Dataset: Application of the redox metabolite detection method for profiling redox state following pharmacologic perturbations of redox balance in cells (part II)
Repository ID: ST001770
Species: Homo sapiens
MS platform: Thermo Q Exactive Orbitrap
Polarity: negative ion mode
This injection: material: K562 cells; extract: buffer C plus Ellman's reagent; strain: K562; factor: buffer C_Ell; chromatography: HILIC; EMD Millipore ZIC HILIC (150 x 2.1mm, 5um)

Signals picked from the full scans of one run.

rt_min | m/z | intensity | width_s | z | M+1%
10.44 | 511.963 | 7.5e4 | 16 | - | -
10.44 | 263.097 | 7.2e4 | 29 | - | -
10.44 | 295.070 | 6.4e4 | 10 | - | -
10.44 | 192.973 | 5.5e4 | 13 | - | -
10.44 | 359.024 | 5.4e4 | 9 | - | -
10.46 | 239.017 | 2.3e5 | 14 | - | -
10.48 | 152.981 | 3.5e5 | 15 | - | -
10.48 | 149.028 | 3.1e5 | 13 | - | -
10.48 | 231.028 | 2.9e5 | 11 | - | -
10.48 | 405.030 | 2.2e5 | 12 | - | -
10.48 | 130.999 | 1.3e5 | 24 | - | -
10.48 | 105.038 | 1.3e5 | 11 | - | -
10.48 | 166.996 | 1.3e5 | 9 | - | -
10.48 | 213.002 | 1.1e5 | 15 | - | -
10.48 | 191.011 | 9.9e4 | 22 | - | -
10.48 | 421.025 | 7.4e4 | 10 | - | -
10.48 | 361.039 | 7.1e4 | 13 | 1 | 28
10.48 | 122.968 | 6.9e4 | 15 | - | -
10.48 | 301.018 | 5.4e4 | 9 | - | -
10.52 | 91.022 | 9.0e5 | 9 | - | -
10.52 | 140.012 | 2.9e5 | 13 | - | -
10.52 | 295.886 | 2.3e5 | 21 | - | -
10.52 | 228.997 | 1.9e5 | 11 | - | -
10.52 | 489.994 | 1.8e5 | 22 | 1 | 11
10.52 | 112.988 | 1.8e5 | 15 | - | -
10.52 | 197.978 | 9.3e4 | 24 | - | -
10.52 | 88.012 | 8.9e4 | 30 | - | -
10.52 | 197.997 | 8.3e4 | 15 | - | -
10.52 | 266.088 | 6.6e4 | 9 | - | -
10.52 | 239.140 | 6.2e4 | 25 | - | -
10.55 | 409.044 | 6.1e5 | 6 | 1 | 13
10.55 | 427.055 | 3.0e5 | 6 | - | -
10.55 | 437.034 | 1.9e5 | 11 | - | -
10.55 | 310.979 | 1.8e5 | 6 | 1 | 35
10.55 | 239.035 | 1.7e5 | 11 | - | -
10.55 | 424.042 | 1.5e5 | 6 | - | -
10.55 | 408.956 | 1.2e5 | 4 | - | -
10.55 | 326.974 | 1.1e5 | 4 | - | -
10.55 | 248.978 | 1.1e5 | 4 | - | -
10.55 | 230.968 | 9.3e4 | 6 | - | -
10.55 | 426.057 | 8.2e4 | 6 | - | -
10.55 | 260.089 | 7.7e4 | 20 | - | -
10.55 | 348.972 | 7.5e4 | 7 | - | -
10.55 | 266.989 | 6.8e4 | 7 | - | -
10.55 | 440.999 | 6.4e4 | 10 | - | -
10.55 | 145.051 | 6.3e4 | 45 | - | -
10.55 | 185.155 | 5.9e4 | 35 | - | -
10.55 | 459.032 | 5.9e4 | 8 | - | -
10.57 | 425.039 | 4.5e5 | 6 | 1 | 9
10.57 | 407.028 | 4.2e5 | 7 | 1 | 20
10.57 | 391.033 | 3.5e5 | 7 | 1 | 14
10.57 | 423.023 | 1.5e5 | 5 | - | -
10.57 | 406.033 | 1.4e5 | 9 | - | -
10.57 | 408.048 | 1.4e5 | 6 | - | -
10.59 | 288.997 | 9.8e5 | 10 | 1 | 6
10.59 | 228.028 | 1.8e5 | 21 | - | -
10.59 | 453.994 | 1.7e5 | 7 | - | -
10.59 | 303.049 | 1.5e5 | 11 | - | -
10.59 | 279.940 | 1.4e5 | 5 | - | -
10.59 | 308.005 | 1.4e5 | 9 | - | -
10.59 | 446.948 | 1.2e5 | 7 | - | -
10.59 | 390.037 | 1.0e5 | 10 | - | -
10.59 | 409.960 | 9.8e4 | 9 | - | -
10.59 | 520.965 | 8.1e4 | 3 | - | -
10.59 | 424.967 | 8.0e4 | 5 | - | -
10.59 | 197.979 | 7.6e4 | 15 | - | -
10.59 | 322.045 | 7.6e4 | 12 | - | -
10.59 | 473.081 | 7.2e4 | 15 | 1 | 30
10.59 | 245.007 | 6.8e4 | 8 | - | -
10.59 | 544.926 | 6.6e4 | 6 | - | -
10.59 | 261.150 | 5.4e4 | 6 | - | -
10.61 | 307.008 | 4.4e5 | 25 | - | -
10.61 | 326.005 | 5.5e4 | 13 | - | -
10.63 | 412.871 | 2.6e5 | 16 | - | -
10.63 | 118.952 | 2.2e5 | 17 | - | -
10.63 | 475.990 | 1.9e5 | 15 | - | -
10.63 | 280.036 | 1.6e5 | 16 | - | -
10.63 | 103.004 | 1.6e5 | 13 | - | -
10.63 | 405.984 | 1.4e5 | 10 | - | -
10.63 | 261.027 | 1.2e5 | 23 | - | -
10.63 | 308.058 | 1.2e5 | 24 | - | -
10.63 | 414.887 | 9.3e4 | 14 | - | -
10.63 | 632.785 | 9.2e4 | 14 | - | -
10.63 | 219.063 | 8.5e4 | 15 | - | -
10.63 | 448.912 | 7.0e4 | 8 | - | -
10.63 | 136.950 | 6.9e4 | 15 | - | -
10.63 | 654.766 | 6.6e4 | 15 | - | -
10.63 | 96.944 | 6.2e4 | 15 | - | -
10.63 | 595.950 | 6.0e4 | 17 | - | -
10.63 | 489.042 | 5.9e4 | 8 | - | -
10.63 | 671.946 | 5.6e4 | 4 | - | -
10.63 | 427.965 | 5.5e4 | 9 | - | -
10.65 | 343.949 | 5.8e5 | 10 | 1 | 7
10.65 | 624.804 | 1.8e5 | 14 | - | -
10.65 | 378.013 | 7.9e4 | 9 | - | -
10.66 | 390.901 | 7.4e5 | 15 | - | -
10.66 | 610.803 | 3.9e5 | 12 | 1 | 3
10.66 | 98.974 | 3.3e5 | 19 | - | -
10.66 | 194.955 | 2.2e5 | 9 | - | -
10.66 | 436.829 | 2.1e5 | 13 | - | -
